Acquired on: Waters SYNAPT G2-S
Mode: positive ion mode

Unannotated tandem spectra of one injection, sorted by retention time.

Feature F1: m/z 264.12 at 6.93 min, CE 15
peak_mz | abundance %
---: | ---:
264.121 | 20
245.123 | 6
210.088 | 8
205.073 | 7
192.961 | 5
189.077 | 5
185.104 | 6
177.079 | 15
174.980 | 8
167.095 | 14
163.063 | 14
159.068 | 8
147.066 | 5
138.090 | 9
138.069 | 7
137.084 | 7
135.069 | 13
132.090 | 100
132.079 | 15
131.074 | 11
123.068 | 5
119.073 | 5
117.058 | 6
97.042 | 5
93.057 | 7
90.069 | 34
83.023 | 8
68.062 | 6

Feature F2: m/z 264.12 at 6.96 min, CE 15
peak_mz | abundance %
---: | ---:
264.118 | 6
245.123 | 8
228.097 | 11
227.115 | 7
210.088 | 7
207.086 | 6
177.078 | 9
167.095 | 11
167.088 | 9
163.064 | 10
162.981 | 5
159.069 | 9
156.078 | 9
149.084 | 8
147.069 | 7
145.056 | 5
144.079 | 13
137.086 | 6
135.069 | 12
132.090 | 100
132.079 | 18
131.075 | 10
123.069 | 7
114.067 | 15
110.074 | 5
90.068 | 31
85.043 | 10
83.024 | 10

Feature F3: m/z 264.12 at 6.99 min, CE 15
peak_mz | abundance %
---: | ---:
249.098 | 6
247.115 | 6
246.110 | 13
228.098 | 8
219.088 | 13
210.084 | 7
207.085 | 9
185.973 | 5
174.089 | 5
167.099 | 6
167.093 | 19
159.068 | 8
156.078 | 6
147.066 | 10
144.079 | 13
138.089 | 10
137.084 | 15
133.090 | 8
132.090 | 100
132.079 | 15
131.074 | 45
120.078 | 5
114.068 | 20
109.088 | 5
97.042 | 5
90.068 | 35
87.058 | 5
83.023 | 9

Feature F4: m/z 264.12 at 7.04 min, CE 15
peak_mz | abundance %
---: | ---:
249.096 | 26
246.108 | 8
231.086 | 22
228.099 | 14
220.091 | 6
219.087 | 37
217.072 | 10
207.085 | 13
205.073 | 5
189.075 | 12
187.064 | 5
185.977 | 6
185.104 | 6
174.089 | 6
167.094 | 12
161.083 | 9
159.068 | 30
143.073 | 15
133.090 | 15
132.970 | 6
132.090 | 100
132.081 | 20
131.074 | 61
123.067 | 9
114.068 | 9
104.062 | 10
90.069 | 22
83.024 | 9

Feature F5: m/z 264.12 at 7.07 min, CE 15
peak_mz | abundance %
---: | ---:
246.108 | 6
231.087 | 6
219.087 | 8
210.087 | 11
185.104 | 8
174.089 | 8
168.100 | 5
167.093 | 14
159.067 | 4
156.080 | 6
150.069 | 5
147.066 | 5
138.090 | 11
138.068 | 5
137.086 | 4
133.093 | 5
132.090 | 100
132.079 | 18
131.075 | 8
123.069 | 5
114.069 | 7
110.074 | 5
91.072 | 5
90.961 | 5
90.067 | 22
83.022 | 5
81.046 | 5
72.059 | 5

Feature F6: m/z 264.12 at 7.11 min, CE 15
peak_mz | abundance %
---: | ---:
246.104 | 7
245.122 | 6
228.095 | 10
210.086 | 12
185.107 | 6
174.981 | 9
174.069 | 6
168.079 | 6
167.094 | 14
156.078 | 5
147.066 | 13
139.095 | 6
138.093 | 11
138.065 | 5
137.084 | 7
136.063 | 10
133.090 | 14
132.090 | 100
125.086 | 6
122.073 | 9
114.068 | 12
110.989 | 5
108.058 | 6
107.075 | 5
90.068 | 36
83.023 | 15
69.048 | 5
68.063 | 9

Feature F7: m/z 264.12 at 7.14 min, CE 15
peak_mz | abundance %
---: | ---:
246.122 | 6
246.105 | 14
228.097 | 10
215.111 | 6
210.086 | 5
207.084 | 13
198.101 | 5
185.104 | 9
167.094 | 17
156.077 | 17
151.099 | 8
147.066 | 6
144.079 | 12
139.051 | 6
138.090 | 8
137.083 | 6
133.094 | 7
132.973 | 9
132.090 | 100
132.079 | 16
122.075 | 8
114.080 | 5
114.069 | 9
110.072 | 5
108.059 | 5
94.079 | 6
90.068 | 20
83.025 | 12

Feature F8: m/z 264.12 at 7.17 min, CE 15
peak_mz | abundance %
---: | ---:
264.119 | 7
246.108 | 9
228.098 | 10
227.957 | 4
215.114 | 5
210.087 | 8
207.082 | 7
185.105 | 10
182.108 | 4
173.972 | 7
168.099 | 8
167.093 | 11
156.078 | 8
151.099 | 6
147.067 | 8
144.970 | 11
144.078 | 12
139.096 | 6
138.093 | 5
136.062 | 4
133.063 | 5
132.090 | 100
114.070 | 9
110.072 | 5
109.091 | 6
90.069 | 34
86.074 | 8
83.025 | 11

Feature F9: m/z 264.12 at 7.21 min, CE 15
peak_mz | abundance %
---: | ---:
264.123 | 10
246.120 | 7
246.108 | 15
245.124 | 6
228.097 | 8
210.088 | 8
207.084 | 9
185.973 | 7
181.112 | 5
174.092 | 4
174.086 | 9
167.094 | 14
162.982 | 6
147.069 | 4
144.079 | 9
138.091 | 10
138.086 | 4
133.092 | 10
132.090 | 100
123.071 | 10
120.059 | 4
114.081 | 7
108.061 | 5
96.093 | 4
90.068 | 30
83.022 | 7
81.047 | 8
72.058 | 6

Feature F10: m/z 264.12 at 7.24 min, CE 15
peak_mz | abundance %
---: | ---:
246.106 | 7
245.123 | 10
228.096 | 8
210.088 | 5
207.084 | 13
185.105 | 11
167.094 | 27
156.081 | 5
156.056 | 4
147.068 | 22
147.064 | 5
144.081 | 8
138.091 | 7
137.086 | 5
133.095 | 7
132.090 | 100
132.079 | 17
120.081 | 5
114.069 | 9
112.053 | 4
110.073 | 5
96.057 | 7
95.075 | 4
90.068 | 42
85.043 | 9
83.023 | 10
81.048 | 5
72.058 | 6

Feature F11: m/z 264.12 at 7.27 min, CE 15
peak_mz | abundance %
---: | ---:
264.116 | 11
246.104 | 12
245.124 | 10
228.097 | 6
210.086 | 7
207.086 | 18
197.101 | 6
185.105 | 11
176.981 | 5
174.089 | 8
173.974 | 9
168.081 | 6
167.094 | 22
156.078 | 9
147.067 | 6
144.081 | 7
138.095 | 14
133.091 | 7
132.090 | 100
132.077 | 13
132.060 | 6
131.074 | 6
114.078 | 15
114.068 | 19
108.081 | 5
90.069 | 24
86.075 | 6
84.056 | 8

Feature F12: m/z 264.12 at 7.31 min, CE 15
peak_mz | abundance %
---: | ---:
264.124 | 12
245.126 | 6
228.097 | 13
210.082 | 7
209.100 | 5
207.082 | 16
185.103 | 10
176.111 | 6
174.089 | 7
167.092 | 11
151.102 | 8
150.086 | 5
150.068 | 6
144.078 | 7
138.093 | 8
138.069 | 7
133.095 | 6
132.090 | 100
126.960 | 5
121.054 | 6
114.068 | 11
113.954 | 5
110.073 | 10
108.082 | 5
90.068 | 21
85.042 | 5
83.023 | 5
72.058 | 5

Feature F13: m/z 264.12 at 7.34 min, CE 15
peak_mz | abundance %
---: | ---:
264.123 | 4
246.107 | 10
207.082 | 6
185.104 | 8
174.980 | 4
174.100 | 4
174.090 | 4
168.095 | 6
167.095 | 15
164.080 | 4
163.099 | 5
147.065 | 5
144.078 | 9
138.090 | 8
137.085 | 5
133.093 | 9
132.090 | 100
124.075 | 6
123.069 | 4
121.051 | 4
114.080 | 8
114.068 | 8
110.074 | 7
95.074 | 7
91.070 | 4
90.069 | 23
83.062 | 5
72.057 | 5

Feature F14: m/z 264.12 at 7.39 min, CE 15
peak_mz | abundance %
---: | ---:
264.116 | 7
246.118 | 6
246.107 | 16
228.097 | 26
227.113 | 9
210.083 | 10
207.087 | 24
197.106 | 6
185.103 | 17
181.107 | 12
174.087 | 10
174.068 | 7
168.097 | 9
167.093 | 28
157.088 | 7
146.073 | 6
144.079 | 16
138.090 | 15
132.090 | 100
132.082 | 18
128.998 | 7
126.069 | 10
125.083 | 7
114.068 | 20
108.057 | 10
90.068 | 43
85.042 | 7
83.024 | 15

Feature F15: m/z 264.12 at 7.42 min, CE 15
peak_mz | abundance %
---: | ---:
246.107 | 11
210.094 | 5
210.087 | 11
207.089 | 6
207.085 | 16
186.109 | 5
185.104 | 14
185.100 | 7
182.883 | 6
174.087 | 9
167.094 | 14
147.066 | 6
144.972 | 5
144.078 | 11
139.099 | 5
137.083 | 9
133.095 | 5
132.972 | 5
132.090 | 100
132.080 | 17
114.080 | 7
114.067 | 6
112.018 | 5
110.072 | 7
108.059 | 6
91.072 | 5
90.068 | 29
69.047 | 5

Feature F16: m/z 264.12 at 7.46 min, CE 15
peak_mz | abundance %
---: | ---:
249.206 | 4
246.108 | 6
228.108 | 4
228.096 | 8
210.087 | 8
207.084 | 11
186.108 | 7
183.089 | 4
174.087 | 5
171.068 | 4
167.094 | 14
163.064 | 5
147.066 | 6
144.972 | 5
144.079 | 10
138.090 | 4
138.067 | 4
137.085 | 15
133.095 | 9
132.090 | 100
132.079 | 13
131.073 | 8
123.070 | 4
119.073 | 7
90.068 | 28
84.057 | 6
83.024 | 4
73.043 | 4

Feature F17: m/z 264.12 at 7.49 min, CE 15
peak_mz | abundance %
---: | ---:
246.108 | 24
210.087 | 14
207.087 | 9
197.102 | 7
186.107 | 9
185.106 | 7
174.087 | 8
168.098 | 7
167.093 | 18
156.087 | 10
156.077 | 10
147.065 | 8
144.081 | 8
139.053 | 8
135.104 | 7
132.090 | 100
132.077 | 17
129.087 | 7
123.067 | 9
122.074 | 9
114.079 | 18
114.070 | 6
110.073 | 9
102.067 | 7
90.069 | 35
83.025 | 10
80.064 | 6
72.057 | 9

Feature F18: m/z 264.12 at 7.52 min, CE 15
peak_mz | abundance %
---: | ---:
246.106 | 17
228.097 | 7
210.085 | 5
207.087 | 19
184.105 | 5
179.095 | 6
174.089 | 16
167.094 | 29
165.077 | 12
156.081 | 9
147.071 | 8
146.093 | 5
146.081 | 5
144.972 | 10
144.078 | 9
138.068 | 6
137.085 | 6
132.090 | 100
125.084 | 5
123.069 | 8
121.053 | 6
96.058 | 9
90.071 | 15
90.067 | 32
83.024 | 11
81.047 | 6
72.950 | 8
72.057 | 5

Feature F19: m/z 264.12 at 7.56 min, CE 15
peak_mz | abundance %
---: | ---:
264.117 | 11
246.107 | 15
245.124 | 12
228.095 | 6
210.088 | 6
207.084 | 12
204.106 | 5
185.103 | 7
181.115 | 5
174.088 | 10
173.973 | 5
168.097 | 6
167.094 | 17
156.078 | 5
147.066 | 4
144.971 | 4
144.079 | 7
137.085 | 4
134.081 | 6
133.089 | 8
132.090 | 100
110.073 | 11
101.036 | 5
96.058 | 6
90.069 | 24
87.069 | 4
85.042 | 7
83.023 | 14

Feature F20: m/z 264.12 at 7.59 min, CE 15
peak_mz | abundance %
---: | ---:
264.123 | 29
228.097 | 9
210.088 | 8
209.101 | 6
207.086 | 16
185.105 | 8
174.100 | 7
174.090 | 9
173.974 | 6
168.079 | 6
167.094 | 19
156.078 | 12
151.100 | 9
145.083 | 7
137.085 | 13
136.052 | 6
134.094 | 10
132.090 | 100
132.080 | 25
123.069 | 13
114.080 | 12
110.073 | 13
109.090 | 7
96.057 | 6
90.069 | 51
84.058 | 9
83.024 | 9
72.057 | 8

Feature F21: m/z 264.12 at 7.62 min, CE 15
peak_mz | abundance %
---: | ---:
250.210 | 8
249.205 | 100
246.127 | 4
246.109 | 7
228.095 | 6
221.211 | 31
210.088 | 4
207.087 | 8
192.076 | 4
173.974 | 7
169.978 | 6
168.078 | 8
167.094 | 16
156.078 | 5
144.079 | 6
138.092 | 8
137.121 | 5
137.084 | 6
133.093 | 8
132.089 | 69
132.080 | 10
123.069 | 5
114.080 | 5
95.074 | 5
94.079 | 5
90.068 | 18
82.066 | 7
81.056 | 4

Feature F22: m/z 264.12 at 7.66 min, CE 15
peak_mz | abundance %
---: | ---:
250.209 | 15
249.205 | 100
246.113 | 5
246.105 | 8
245.121 | 5
229.096 | 4
227.115 | 4
222.213 | 3
221.211 | 14
207.086 | 8
185.973 | 4
185.104 | 6
167.095 | 11
156.080 | 4
147.064 | 9
144.972 | 3
140.106 | 4
133.021 | 4
132.090 | 64
122.090 | 4
122.073 | 3
96.058 | 4
90.069 | 34
83.074 | 5
83.023 | 6
82.077 | 4
82.065 | 6
81.058 | 4

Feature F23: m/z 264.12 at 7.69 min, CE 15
peak_mz | abundance %
---: | ---:
249.205 | 19
246.109 | 12
228.092 | 5
210.087 | 8
207.085 | 6
197.102 | 4
185.103 | 6
174.983 | 4
174.086 | 5
167.092 | 6
156.078 | 6
151.099 | 6
147.068 | 16
144.078 | 4
139.054 | 5
138.091 | 4
132.090 | 100
132.078 | 13
127.063 | 4
125.082 | 5
121.079 | 4
114.068 | 6
110.074 | 5
109.065 | 9
96.058 | 6
90.068 | 35
83.024 | 11
68.063 | 10

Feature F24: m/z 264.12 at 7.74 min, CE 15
peak_mz | abundance %
---: | ---:
246.114 | 7
246.106 | 9
245.121 | 16
228.098 | 8
210.089 | 7
208.078 | 6
207.086 | 12
185.104 | 8
167.094 | 32
165.079 | 8
150.069 | 8
147.066 | 12
144.079 | 9
139.096 | 9
137.085 | 6
134.093 | 6
132.090 | 100
132.079 | 20
123.069 | 9
110.075 | 7
110.071 | 7
96.057 | 6
90.068 | 36
87.068 | 7
84.058 | 7
83.024 | 20
81.044 | 7
72.057 | 10

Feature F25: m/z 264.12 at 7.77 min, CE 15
peak_mz | abundance %
---: | ---:
264.120 | 7
247.108 | 7
246.108 | 11
245.124 | 10
227.113 | 4
210.088 | 5
207.086 | 13
185.105 | 8
181.112 | 4
178.100 | 4
168.892 | 5
168.078 | 5
167.096 | 7
165.082 | 4
150.069 | 5
147.066 | 8
146.972 | 4
144.079 | 9
138.091 | 8
137.084 | 6
132.091 | 100
125.084 | 4
114.069 | 6
110.074 | 5
97.040 | 5
90.069 | 22
82.044 | 4
73.042 | 4

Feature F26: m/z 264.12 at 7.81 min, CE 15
peak_mz | abundance %
---: | ---:
264.120 | 16
246.109 | 18
228.098 | 13
228.092 | 9
207.087 | 22
174.088 | 10
173.104 | 7
168.095 | 10
167.093 | 27
165.079 | 7
151.099 | 12
150.087 | 8
147.069 | 7
144.971 | 11
144.080 | 11
139.055 | 9
138.092 | 10
132.971 | 9
132.090 | 100
132.079 | 23
126.069 | 9
123.068 | 8
115.968 | 11
114.070 | 13
99.059 | 9
90.068 | 73
85.042 | 7
83.024 | 10

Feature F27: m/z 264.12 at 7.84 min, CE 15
peak_mz | abundance %
---: | ---:
248.125 | 7
246.108 | 12
228.097 | 15
210.088 | 20
207.085 | 21
174.982 | 7
173.973 | 9
167.093 | 17
156.078 | 7
147.066 | 8
146.074 | 7
144.081 | 6
144.077 | 9
139.098 | 6
138.091 | 7
137.085 | 8
133.095 | 7
133.063 | 9
132.090 | 100
132.059 | 6
126.964 | 7
126.069 | 7
114.068 | 6
110.074 | 7
96.058 | 10
90.068 | 18
86.075 | 7
81.083 | 7

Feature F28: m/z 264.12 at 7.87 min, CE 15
peak_mz | abundance %
---: | ---:
247.107 | 4
246.105 | 12
228.098 | 4
215.113 | 5
207.085 | 13
186.088 | 4
185.101 | 9
174.087 | 8
168.098 | 4
167.093 | 21
156.078 | 4
151.076 | 5
147.065 | 10
144.079 | 6
138.092 | 13
138.070 | 5
137.084 | 4
133.093 | 8
132.090 | 100
132.078 | 16
123.072 | 6
114.079 | 4
114.068 | 9
110.075 | 6
90.069 | 25
83.024 | 10
81.047 | 4
72.057 | 11

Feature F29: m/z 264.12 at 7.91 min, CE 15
peak_mz | abundance %
---: | ---:
247.109 | 5
246.107 | 12
245.124 | 4
243.047 | 4
228.095 | 5
210.088 | 7
207.084 | 8
185.101 | 8
181.111 | 4
174.088 | 8
173.971 | 5
167.095 | 10
167.091 | 3
165.078 | 5
147.064 | 4
145.021 | 4
144.077 | 4
139.100 | 7
137.084 | 6
134.094 | 3
133.091 | 4
132.089 | 100
114.069 | 6
103.052 | 5
97.041 | 5
90.068 | 17
83.023 | 8
72.057 | 6

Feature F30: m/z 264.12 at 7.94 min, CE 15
peak_mz | abundance %
---: | ---:
250.130 | 4
246.109 | 6
245.124 | 6
207.088 | 8
204.101 | 4
197.103 | 4
197.091 | 5
185.107 | 4
185.102 | 7
173.972 | 14
167.094 | 16
165.079 | 7
156.078 | 5
150.073 | 4
144.079 | 13
138.090 | 8
138.066 | 5
133.096 | 4
132.973 | 5
132.090 | 100
126.069 | 8
114.068 | 6
110.073 | 7
107.062 | 4
96.058 | 6
90.960 | 5
90.068 | 40
83.023 | 7

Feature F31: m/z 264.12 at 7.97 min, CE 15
peak_mz | abundance %
---: | ---:
264.116 | 10
247.110 | 8
246.104 | 16
210.088 | 16
207.084 | 12
204.114 | 9
186.087 | 12
185.104 | 14
174.090 | 12
173.973 | 10
168.098 | 9
167.095 | 20
162.981 | 7
150.068 | 8
147.985 | 6
147.064 | 8
144.079 | 7
138.068 | 8
132.090 | 100
132.079 | 17
114.069 | 22
110.074 | 8
96.058 | 21
90.068 | 58
83.023 | 18
80.065 | 8
72.057 | 7
55.947 | 6

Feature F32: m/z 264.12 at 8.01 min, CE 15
peak_mz | abundance %
---: | ---:
264.117 | 14
256.063 | 8
246.108 | 14
245.126 | 7
228.100 | 12
210.105 | 7
207.084 | 17
204.106 | 15
197.103 | 13
185.102 | 24
176.093 | 12
174.090 | 7
167.095 | 36
156.078 | 11
144.970 | 8
144.077 | 15
138.092 | 17
132.091 | 100
132.079 | 14
126.961 | 12
114.077 | 12
114.068 | 19
110.075 | 15
96.058 | 8
90.068 | 48
83.061 | 8
83.024 | 22
68.061 | 11

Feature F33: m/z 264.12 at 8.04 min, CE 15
peak_mz | abundance %
---: | ---:
264.118 | 6
246.108 | 11
228.098 | 12
210.086 | 17
207.087 | 19
197.105 | 7
187.990 | 8
186.100 | 6
185.973 | 8
185.104 | 11
169.980 | 6
168.098 | 13
167.093 | 10
144.970 | 9
138.092 | 11
134.084 | 6
133.088 | 8
132.091 | 100
131.069 | 13
114.067 | 8
109.090 | 9
108.058 | 10
97.042 | 8
96.081 | 7
90.069 | 52
83.024 | 9
81.047 | 7
73.042 | 10

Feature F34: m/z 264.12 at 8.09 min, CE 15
peak_mz | abundance %
---: | ---:
246.106 | 35
228.098 | 9
207.086 | 16
207.028 | 6
197.102 | 8
185.104 | 16
174.092 | 7
173.973 | 12
169.978 | 11
167.094 | 29
147.066 | 8
144.081 | 23
139.098 | 8
138.090 | 14
138.086 | 8
133.092 | 18
132.091 | 100
132.079 | 20
130.955 | 8
114.067 | 7
110.074 | 14
109.090 | 11
107.074 | 7
103.052 | 6
94.078 | 7
90.068 | 32
83.024 | 15
72.058 | 15

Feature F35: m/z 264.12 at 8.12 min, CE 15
peak_mz | abundance %
---: | ---:
249.203 | 4
246.123 | 7
246.108 | 8
228.099 | 5
210.088 | 9
208.080 | 7
207.084 | 13
185.103 | 9
174.090 | 10
173.970 | 4
167.096 | 6
165.083 | 5
165.078 | 5
144.079 | 12
138.070 | 5
132.090 | 100
132.079 | 13
126.070 | 5
123.069 | 5
123.061 | 5
114.070 | 10
109.068 | 5
96.058 | 5
90.069 | 31
83.024 | 5
81.047 | 5
79.069 | 5
55.030 | 5

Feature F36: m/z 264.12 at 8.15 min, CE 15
peak_mz | abundance %
---: | ---:
264.117 | 14
249.206 | 6
246.105 | 7
228.096 | 6
207.085 | 11
197.969 | 5
185.106 | 10
182.094 | 6
173.973 | 9
168.097 | 8
168.080 | 6
167.096 | 8
162.981 | 6
147.066 | 6
144.076 | 10
137.084 | 7
132.090 | 100
132.080 | 18
131.072 | 8
114.080 | 11
110.076 | 8
108.057 | 6
96.057 | 13
90.960 | 8
90.068 | 38
87.059 | 6
83.024 | 9
82.078 | 9

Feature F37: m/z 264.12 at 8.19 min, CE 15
peak_mz | abundance %
---: | ---:
264.117 | 7
246.120 | 5
246.106 | 10
245.124 | 8
241.059 | 5
228.102 | 8
227.112 | 7
210.089 | 5
207.084 | 9
185.107 | 8
182.106 | 4
177.096 | 4
168.097 | 7
167.095 | 10
156.085 | 7
155.043 | 5
138.093 | 6
138.070 | 5
137.084 | 11
133.094 | 8
132.090 | 100
132.079 | 18
115.083 | 4
110.072 | 10
107.074 | 8
90.069 | 30
85.041 | 5
83.024 | 17

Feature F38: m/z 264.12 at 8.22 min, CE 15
peak_mz | abundance %
---: | ---:
264.119 | 7
246.108 | 6
245.123 | 7
245.116 | 5
228.096 | 7
227.107 | 5
214.104 | 5
211.002 | 5
192.146 | 8
185.969 | 6
179.090 | 6
174.089 | 6
173.971 | 10
168.097 | 7
168.077 | 11
167.094 | 12
165.080 | 10
163.103 | 5
156.077 | 15
152.085 | 5
146.975 | 5
144.079 | 11
133.094 | 5
132.090 | 100
90.068 | 48
83.025 | 7
82.077 | 5
72.058 | 6

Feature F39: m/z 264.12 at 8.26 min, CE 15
peak_mz | abundance %
---: | ---:
246.108 | 15
231.998 | 5
228.098 | 5
227.114 | 7
210.086 | 9
207.085 | 20
186.101 | 6
185.099 | 5
174.088 | 8
167.096 | 17
167.092 | 9
165.080 | 6
162.079 | 5
156.081 | 6
154.080 | 5
150.068 | 6
147.066 | 10
144.078 | 12
138.089 | 6
137.083 | 7
133.094 | 10
133.087 | 7
132.090 | 100
110.072 | 8
96.057 | 13
90.068 | 25
83.025 | 9
81.045 | 5

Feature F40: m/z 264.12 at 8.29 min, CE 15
peak_mz | abundance %
---: | ---:
246.109 | 5
228.098 | 12
210.088 | 10
207.087 | 14
198.086 | 6
185.103 | 12
174.984 | 5
169.975 | 5
167.095 | 12
159.065 | 5
148.067 | 5
147.066 | 13
144.970 | 9
144.078 | 5
134.094 | 8
132.995 | 5
132.090 | 100
132.079 | 14
124.078 | 5
110.074 | 7
108.057 | 6
96.057 | 16
90.067 | 21
85.041 | 8
84.057 | 9
83.023 | 7
80.062 | 5
72.950 | 6

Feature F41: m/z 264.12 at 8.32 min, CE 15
peak_mz | abundance %
---: | ---:
246.113 | 7
246.105 | 9
245.122 | 6
210.091 | 6
208.080 | 11
207.085 | 26
198.103 | 6
197.104 | 8
185.105 | 7
174.089 | 7
167.096 | 37
165.075 | 7
160.992 | 6
147.065 | 10
144.079 | 12
138.092 | 9
137.086 | 8
133.089 | 7
132.090 | 100
123.070 | 10
114.069 | 10
110.073 | 8
109.089 | 6
90.069 | 21
90.066 | 14
84.056 | 9
83.024 | 12
72.057 | 6

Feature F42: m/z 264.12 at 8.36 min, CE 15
peak_mz | abundance %
---: | ---:
246.113 | 8
246.105 | 6
228.095 | 5
207.087 | 9
192.076 | 8
185.104 | 8
176.090 | 6
174.088 | 6
167.095 | 18
165.078 | 8
156.081 | 5
150.067 | 6
137.086 | 9
133.092 | 7
132.090 | 100
132.079 | 13
124.054 | 4
110.073 | 5
109.117 | 5
96.058 | 5
90.068 | 30
87.059 | 9
85.043 | 7
84.058 | 13
83.022 | 10
81.047 | 7
72.058 | 6
68.063 | 7

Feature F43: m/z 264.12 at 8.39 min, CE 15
peak_mz | abundance %
---: | ---:
264.122 | 14
246.105 | 8
245.121 | 5
210.087 | 6
209.104 | 6
207.084 | 17
186.107 | 6
186.092 | 5
185.104 | 5
181.110 | 4
167.093 | 10
156.090 | 5
156.079 | 7
156.073 | 5
147.068 | 4
144.079 | 8
138.094 | 9
137.084 | 9
132.090 | 100
132.079 | 14
121.053 | 6
114.068 | 9
113.952 | 5
110.076 | 10
100.051 | 4
90.068 | 17
83.023 | 8
70.040 | 6

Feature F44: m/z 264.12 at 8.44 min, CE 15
peak_mz | abundance %
---: | ---:
246.106 | 17
245.125 | 13
228.105 | 7
228.096 | 7
225.038 | 7
207.084 | 26
185.105 | 17
174.091 | 11
168.100 | 21
167.095 | 30
163.101 | 9
147.066 | 14
138.092 | 14
138.067 | 9
137.084 | 9
133.095 | 11
132.090 | 100
132.077 | 15
131.069 | 9
114.080 | 8
110.073 | 9
108.059 | 8
96.059 | 8
91.072 | 8
90.069 | 48
86.083 | 6
84.058 | 8
83.025 | 16

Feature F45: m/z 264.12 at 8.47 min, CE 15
peak_mz | abundance %
---: | ---:
246.108 | 15
228.097 | 8
210.086 | 21
207.083 | 16
205.111 | 7
185.103 | 7
167.094 | 29
165.077 | 7
156.080 | 11
152.100 | 5
151.100 | 6
149.920 | 6
144.971 | 7
144.080 | 7
139.098 | 7
138.089 | 7
138.071 | 9
133.094 | 9
132.090 | 100
132.079 | 15
126.068 | 7
107.077 | 7
90.069 | 36
89.952 | 7
85.041 | 8
83.023 | 7
79.065 | 6
71.062 | 6

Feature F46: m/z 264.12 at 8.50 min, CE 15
peak_mz | abundance %
---: | ---:
250.082 | 5
246.106 | 8
228.097 | 6
211.117 | 6
207.086 | 11
207.082 | 5
201.092 | 5
185.973 | 7
185.104 | 15
180.077 | 6
165.079 | 7
162.981 | 5
144.972 | 10
144.082 | 5
144.075 | 5
138.068 | 5
133.092 | 6
132.091 | 100
128.907 | 6
124.054 | 6
123.068 | 9
114.068 | 16
96.056 | 6
90.068 | 11
84.059 | 5
83.024 | 17
81.047 | 6
72.058 | 8

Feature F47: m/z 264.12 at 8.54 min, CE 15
peak_mz | abundance %
---: | ---:
264.117 | 17
248.114 | 9
246.107 | 21
228.096 | 32
197.088 | 8
185.973 | 7
185.106 | 10
179.093 | 9
176.981 | 8
168.076 | 8
167.094 | 11
147.065 | 15
139.052 | 12
138.070 | 12
137.084 | 9
132.091 | 100
132.079 | 29
126.964 | 9
114.080 | 8
114.069 | 12
109.090 | 8
108.056 | 11
96.058 | 10
91.062 | 8
90.068 | 56
86.071 | 8
83.023 | 23
80.062 | 8

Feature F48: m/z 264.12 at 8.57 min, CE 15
peak_mz | abundance %
---: | ---:
247.110 | 9
246.107 | 11
245.996 | 5
245.124 | 8
208.085 | 6
207.084 | 17
207.079 | 8
200.088 | 7
186.982 | 5
186.106 | 5
185.103 | 26
173.973 | 11
168.093 | 9
167.095 | 17
157.023 | 6
156.077 | 11
150.067 | 5
147.067 | 6
144.970 | 6
144.078 | 11
139.100 | 6
139.056 | 8
138.093 | 6
132.090 | 100
123.067 | 5
110.074 | 17
90.068 | 48
83.024 | 24

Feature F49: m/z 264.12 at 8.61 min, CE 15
peak_mz | abundance %
---: | ---:
264.116 | 10
246.108 | 15
245.992 | 7
245.124 | 6
228.095 | 6
210.086 | 13
207.083 | 14
207.029 | 13
185.103 | 9
167.096 | 7
167.092 | 6
156.076 | 8
150.067 | 6
144.969 | 9
144.080 | 7
140.102 | 6
139.102 | 6
139.052 | 8
138.091 | 10
138.068 | 7
137.084 | 6
133.095 | 13
132.090 | 100
129.088 | 7
116.999 | 6
114.079 | 18
90.069 | 35
83.026 | 12

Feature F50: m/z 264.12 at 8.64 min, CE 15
peak_mz | abundance %
---: | ---:
248.126 | 7
246.108 | 19
228.096 | 17
210.086 | 17
207.087 | 13
202.913 | 7
197.103 | 6
185.102 | 6
174.088 | 9
173.971 | 10
173.106 | 5
167.096 | 13
167.092 | 10
165.079 | 5
156.080 | 11
147.065 | 10
144.971 | 7
144.079 | 9
138.093 | 12
137.085 | 20
132.090 | 100
132.078 | 19
126.961 | 7
114.067 | 11
109.090 | 15
90.069 | 35
83.023 | 12
71.062 | 7

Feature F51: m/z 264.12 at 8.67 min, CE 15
peak_mz | abundance %
---: | ---:
264.117 | 8
246.102 | 6
228.098 | 16
207.084 | 11
206.102 | 5
197.103 | 6
185.104 | 8
168.100 | 8
167.094 | 12
156.077 | 6
155.045 | 5
149.083 | 9
147.067 | 26
146.074 | 5
144.078 | 10
138.093 | 8
137.084 | 6
135.068 | 6
132.090 | 100
132.079 | 17
122.072 | 6
114.080 | 9
96.056 | 8
90.069 | 37
85.043 | 5
83.023 | 7
81.048 | 6
72.059 | 7
